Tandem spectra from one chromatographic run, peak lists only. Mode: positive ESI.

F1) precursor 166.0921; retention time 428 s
83.059  5.15
84.043  8.50
84.056  4.92
84.961  4.70
124.084  100.00
125.085  15.21
132.027  6.71
148.084  9.40

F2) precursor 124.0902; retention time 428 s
83.062  2.25
84.044  2.31
107.061  1.48
108.046  2.31
116.974  1.61
124.087  100.00

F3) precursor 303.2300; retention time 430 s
113.060  10.18
125.098  6.11
170.108  5.88
173.099  5.65
199.091  4.30
221.164  9.95
223.986  7.92
284.145  5.88
301.207  6.56
303.228  100.00

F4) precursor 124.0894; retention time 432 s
83.044  1.22
91.059  2.33
107.056  1.27
124.086  100.00

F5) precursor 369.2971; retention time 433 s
86.062  8.77
119.087  6.73
124.087  10.24
184.072  6.73
213.065  12.28
246.111  7.60
367.139  19.59
367.184  9.94
367.336  8.77
369.300  100.00

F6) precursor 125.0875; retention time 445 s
83.061  25.88
84.043  27.99
107.062  7.70
116.969  6.29
125.087  100.00

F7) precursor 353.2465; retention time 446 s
95.047  8.72
113.077  10.59
131.081  9.34
140.090  11.52
184.075  15.26
233.084  9.66
236.099  9.66
313.291  15.26
331.303  25.85
353.248  100.00

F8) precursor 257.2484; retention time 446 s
85.105  12.87
113.133  7.40
139.114  9.64
168.979  7.07
173.080  7.07
176.010  7.40
186.016  9.33
187.168  9.33
191.168  7.71
257.245  100.00

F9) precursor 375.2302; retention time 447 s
89.063  10.03
161.130  7.08
171.082  7.97
178.012  9.44
179.096  15.34
230.152  6.79
231.064  9.44
331.216  7.08
373.075  9.44
375.225  100.00

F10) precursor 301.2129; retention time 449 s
103.077  7.86
240.241  8.44
257.247  3.42
258.256  15.37
259.253  7.43
275.264  3.68
276.261  9.27
277.270  3.84
299.152  3.51
301.214  100.00

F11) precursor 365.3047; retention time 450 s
133.109  9.77
184.076  11.36
204.036  7.50
280.733  7.27
347.084  6.82
363.137  9.32
363.189  15.91
363.241  6.82
363.315  8.18
365.307  100.00

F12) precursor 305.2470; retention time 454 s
104.010  7.51
109.102  17.43
111.049  11.80
113.062  17.70
160.913  5.63
201.125  5.36
261.227  5.36
263.105  5.63
290.254  7.24
305.245  100.00

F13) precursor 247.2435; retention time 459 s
107.087  14.92
124.088  100.00
125.092  15.23
163.146  12.70
165.096  12.06
165.115  10.79
177.165  14.28
190.057  10.16
192.139  10.16
247.245  68.26

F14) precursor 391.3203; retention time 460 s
189.006  3.40
192.914  2.46
203.181  2.89
207.142  2.38
291.160  3.74
327.246  3.31
333.163  2.63
389.205  2.46
389.303  14.51
391.319  100.00

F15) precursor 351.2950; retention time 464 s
95.085  6.21
123.047  5.99
126.030  5.10
165.126  11.08
184.072  19.96
203.178  6.21
264.276  17.08
309.297  6.87
349.243  7.76
351.292  100.00

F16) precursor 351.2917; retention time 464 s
83.086  10.83
89.905  10.25
123.080  16.24
139.112  11.68
195.018  9.69
236.239  10.54
263.203  12.82
296.844  9.97
333.286  19.65
351.290  100.00

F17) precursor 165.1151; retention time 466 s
83.063  5.78
84.049  8.37
107.062  5.98
119.083  6.37
124.087  100.00
125.087  5.98
125.108  5.78
142.967  4.38
148.090  18.13
165.115  47.61

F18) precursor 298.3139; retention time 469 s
102.096  5.40
116.107  6.57
174.068  7.51
181.085  6.81
226.753  7.75
256.264  12.92
262.215  8.22
278.209  6.10
283.140  5.40
298.312  100.00

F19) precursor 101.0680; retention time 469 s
89.004  11.59
101.071  100.00

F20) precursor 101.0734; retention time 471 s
83.087  17.77
88.010  8.89
101.072  100.00

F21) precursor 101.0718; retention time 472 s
97.028  8.66
101.071  100.00

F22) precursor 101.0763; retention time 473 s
83.087  100.00
98.009  35.90

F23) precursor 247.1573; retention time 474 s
117.982  5.74
124.089  100.00
125.073  9.57
125.093  5.98
148.083  12.68
160.115  7.18
165.114  11.96
189.127  9.57
191.062  6.70
230.145  6.46

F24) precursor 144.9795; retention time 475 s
85.037  3.46
103.048  4.18
121.967  100.00
122.971  3.46
130.027  3.31
131.962  12.83
136.970  3.17

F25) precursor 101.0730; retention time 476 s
77.438  4.72
83.089  8.83
101.072  100.00

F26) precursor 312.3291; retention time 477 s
88.081  6.01
105.033  4.72
149.063  22.61
151.154  4.15
211.081  5.29
251.124  4.43
253.928  4.86
270.284  5.44
271.280  4.72
312.331  100.00

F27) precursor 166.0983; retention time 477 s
80.950  4.81
83.064  3.29
85.050  2.78
121.970  2.66
124.089  58.59
125.073  7.47
125.092  3.67
126.075  3.54
166.099  100.00

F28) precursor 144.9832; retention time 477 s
85.042  11.79
104.044  9.34
121.967  100.00
131.964  3.76
144.982  24.02

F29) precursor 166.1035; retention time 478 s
82.028  4.14
85.048  4.78
107.058  9.87
123.097  7.65
124.088  100.00
125.088  11.62
148.086  16.25

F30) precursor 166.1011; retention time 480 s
81.044  5.35
82.025  5.51
84.047  3.89
109.078  4.70
123.081  3.56
124.087  97.75
148.089  9.08
149.077  3.24
166.098  100.00

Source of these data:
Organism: Homo sapiens
Instrument: impact
Run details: method: C18 reverse phase, ESI positive, Maxis Impact HD; extract: ethanol-water (9:1); material: feces; time: day 12; clinical group: healthy
Data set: Malawi Legume Study
